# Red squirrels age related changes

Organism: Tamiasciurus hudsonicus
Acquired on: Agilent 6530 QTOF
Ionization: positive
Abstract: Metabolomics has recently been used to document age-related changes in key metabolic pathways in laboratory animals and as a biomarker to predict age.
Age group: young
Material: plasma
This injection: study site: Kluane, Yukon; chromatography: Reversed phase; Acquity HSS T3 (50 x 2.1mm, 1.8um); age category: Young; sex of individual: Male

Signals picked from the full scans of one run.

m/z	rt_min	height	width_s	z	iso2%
347.274	22.96	3.4e3	5	-	-
483.348	22.96	3.3e3	9	-	-
481.358	22.96	3.3e3	3	-	-
431.325	22.96	3.2e3	4	-	-
627.433	22.96	3.2e3	3	-	-
923.673	22.96	3.2e3	3	-	-
863.688	22.96	3.2e3	6	-	-
597.389	22.96	3.1e3	7	-	-
618.456	22.96	3.0e3	7	-	-
668.449	22.96	3.0e3	3	-	-
898.571	22.96	2.9e3	9	-	-
707.473	22.96	2.7e3	12	-	-
892.555	22.96	2.7e3	3	-	-
620.451	22.96	2.7e3	11	-	-
323.233	22.96	2.7e3	4	-	-
452.249	22.96	2.6e3	4	-	-
593.427	22.96	2.6e3	7	-	-
796.519	22.96	2.5e3	3	-	-
881.748	22.96	2.5e3	22	-	-
611.426	22.96	2.5e3	3	-	-
465.346	22.96	2.4e3	5	-	-
746.491	22.96	2.4e3	7	1	-
540.391	22.96	2.4e3	2	-	-
662.456	22.96	2.4e3	5	-	-
912.565	22.96	2.4e3	3	-	-
521.364	22.96	2.3e3	8	-	-
828.537	22.97	1.5e4	3	1	29
736.455	22.97	1.2e4	2	1	-
467.207	22.97	1.1e4	4	1	-
383.309	22.97	1.0e4	3	1	-
337.269	22.97	9.9e3	3	-	-
878.556	22.97	7.7e3	4	1	77
471.363	22.97	7.1e3	2	1	-
559.411	22.97	6.2e3	3	-	-
806.556	22.97	5.9e3	4	1	-
515.390	22.97	5.9e3	3	-	-
410.213	22.97	5.3e3	3	-	-
850.537	22.97	5.0e3	3	1	-
675.430	22.97	5.0e3	4	1	-
714.469	22.97	4.9e3	6	-	-
641.389	22.97	4.8e3	4	-	-
519.347	22.97	4.8e3	4	-	-
625.583	22.97	4.8e3	2	1	-
432.196	22.97	4.6e3	4	1	-
423.312	22.97	4.5e3	6	-	-
870.573	22.97	4.3e3	3	1	-
399.280	22.97	4.2e3	3	-	-
633.458	22.97	4.2e3	7	-	-
894.555	22.97	4.1e3	4	-	-
619.442	22.97	4.0e3	4	-	-
743.471	22.97	3.8e3	9	-	-
405.235	22.97	3.8e3	4	-	-
366.247	22.97	3.8e3	4	-	-
475.333	22.97	3.8e3	5	-	-
876.549	22.97	3.7e3	2	-	-
669.447	22.97	3.4e3	4	-	-
644.423	22.97	3.4e3	6	-	-
616.441	22.97	3.2e3	4	-	-
826.522	22.97	3.2e3	4	1	-
876.705	22.97	3.1e3	14	-	-
693.458	22.97	3.0e3	8	1	-
626.441	22.97	3.0e3	2	-	-
697.485	22.97	3.0e3	2	-	-
621.449	22.97	3.0e3	7	-	-
447.336	22.97	3.0e3	2	-	-
724.459	22.97	2.8e3	3	-	-
910.553	22.97	2.8e3	6	-	-
804.544	22.97	2.7e3	5	-	-
346.259	22.97	2.7e3	5	-	-
725.518	22.97	2.5e3	3	-	-
683.445	22.97	2.5e3	5	-	-
862.562	22.97	2.4e3	10	-	-
405.308	22.97	2.4e3	5	-	-
721.546	22.97	2.4e3	6	-	-
884.553	22.98	4.0e3	6	1	52
642.387	22.98	3.9e3	3	-	-
437.321	22.98	3.6e3	12	-	-
758.515	22.98	3.1e3	3	-	-
797.495	22.98	2.5e3	3	1	-
682.444	22.98	2.5e3	5	-	-
325.202	22.98	2.5e3	4	-	-
541.375	22.98	2.3e3	4	-	-
436.806	22.99	5.2e3	3	-	-
295.679	23.00	5.1e3	4	-	-
726.475	23.00	4.7e3	3	1	-
557.365	23.00	3.9e3	5	-	-
868.527	23.00	1.0e4	3	-	-
349.272	23.00	7.0e3	5	-	-
389.203	23.00	3.9e3	6	-	-
704.484	23.00	3.8e3	6	1	-
371.225	23.00	2.7e3	3	-	-
591.447	23.00	2.6e3	10	-	-
861.587	23.00	2.4e3	8	1	-
261.221	23.01	5.1e3	3	-	-
495.352	23.01	3.2e3	10	-	-
679.459	23.01	2.5e3	6	-	-
631.446	23.01	2.3e3	10	-	-
166.101	23.02	8.7e3	3	-	-
565.402	23.02	6.8e3	5	-	-
379.287	23.02	4.7e3	3	-	-
395.228	23.02	3.4e3	7	-	-
419.319	23.02	3.3e3	6	-	-
295.196	23.02	2.8e3	4	-	-
663.452	23.02	2.5e3	5	-	-
511.357	23.03	4.2e3	6	-	-
144.065	23.03	2.8e3	4	-	-
537.320	23.04	6.3e3	2	-	-
407.316	23.04	6.3e3	4	-	-
600.401	23.04	5.4e3	2	-	-
213.639	23.04	2.6e3	6	-	-
461.327	23.05	8.6e3	4	1	-
469.358	23.05	3.4e3	3	-	-
884.561	23.05	2.8e3	3	-	-
619.452	23.05	2.4e3	9	-	-
309.211	23.05	9.0e3	3	-	-
423.310	23.05	8.8e3	4	-	-
625.430	23.05	3.4e3	5	1	56
628.416	23.05	3.3e3	3	-	-
650.431	23.05	2.8e3	3	-	-
175.623	23.05	2.8e3	2	-	-
441.312	23.05	2.7e3	5	-	-
790.558	23.06	7.2e3	5	1	21
167.069	23.06	2.6e3	21	-	-
365.204	23.07	1.2e4	3	1	-
347.229	23.07	8.8e3	3	1	-
182.971	23.07	6.4e3	14	-	-
358.308	23.07	5.5e3	3	-	-
562.374	23.07	5.0e3	3	2	-
336.325	23.07	3.6e3	3	-	-
185.109	23.07	3.4e3	25	-	-
584.884	23.07	2.7e3	3	-	-
721.569	23.07	2.7e3	7	-	-
479.347	23.07	2.7e3	5	-	-
174.117	23.07	2.4e3	3	-	-
518.342	23.08	6.0e3	3	2	-
540.357	23.08	5.0e3	2	2	-
390.223	23.08	3.2e3	3	-	-
144.970	23.08	3.0e3	7	-	-
523.368	23.08	2.5e3	7	-	-
810.530	23.09	1.2e4	5	1	-
720.575	23.09	6.9e3	14	-	-
928.744	23.09	6.6e3	13	-	-
347.287	23.09	5.8e3	3	-	-
899.719	23.09	4.4e3	10	-	-
671.569	23.09	4.4e3	22	1	-
337.275	23.09	4.4e3	3	-	-
875.704	23.09	4.4e3	21	-	-
269.246	23.09	4.2e3	4	-	-
475.329	23.09	3.1e3	7	-	-
880.731	23.09	2.8e3	11	-	-
478.335	23.09	2.4e3	13	-	-
788.547	23.10	1.3e4	5	1	-
474.318	23.10	3.7e3	3	-	-
452.306	23.10	3.4e3	3	-	-
874.579	23.10	2.9e3	10	-	-
487.368	23.10	2.9e3	4	-	-
517.361	23.10	2.7e3	3	-	-
693.459	23.10	4.6e3	3	1	-
872.765	23.10	4.1e3	9	1	-
601.497	23.10	3.1e3	4	-	-
606.435	23.10	3.0e3	3	1	-
494.355	23.10	2.3e3	7	-	-
147.953	23.11	4.4e3	55	-	-
413.750	23.11	4.3e3	3	-	-
439.319	23.11	3.3e3	6	-	-
749.537	23.11	2.4e3	2	-	-
705.504	23.12	2.7e3	4	1	-
191.109	23.13	1.6e4	3	2	-
436.343	23.13	9.9e3	3	-	-
617.460	23.13	4.2e3	7	1	-
311.234	23.13	4.1e3	4	-	-
149.022	23.13	3.9e3	3	-	-
437.341	23.13	3.8e3	4	-	-
493.211	23.13	3.3e3	2	-	-
816.574	23.13	3.3e3	9	-	-
587.385	23.13	2.9e3	5	-	-
633.466	23.13	2.9e3	4	-	-
501.357	23.13	2.6e3	5	-	-
817.591	23.13	2.4e3	7	-	-
803.547	23.14	8.3e3	3	1	-
613.384	23.14	8.0e3	3	1	-
74.096	23.14	6.7e3	3	-	-
573.433	23.14	3.9e3	3	-	-
588.400	23.14	3.8e3	3	1	-
597.388	23.14	3.6e3	10	1	-
464.368	23.14	3.4e3	3	-	-
529.407	23.14	3.0e3	3	-	-
818.589	23.14	2.4e3	5	-	-
566.419	23.15	8.7e3	3	-	-
570.386	23.15	5.1e3	3	-	-
473.244	23.15	1.1e4	3	-	-
814.559	23.15	9.1e3	10	-	-
402.358	23.15	7.5e3	4	1	-
455.279	23.15	7.2e3	3	-	-
225.649	23.15	7.0e3	3	-	-
498.268	23.15	5.7e3	4	1	-
475.240	23.15	5.4e3	3	-	-
485.372	23.15	2.9e3	3	-	-
426.758	23.15	2.5e3	8	-	-
259.191	23.16	1.2e4	3	1	-
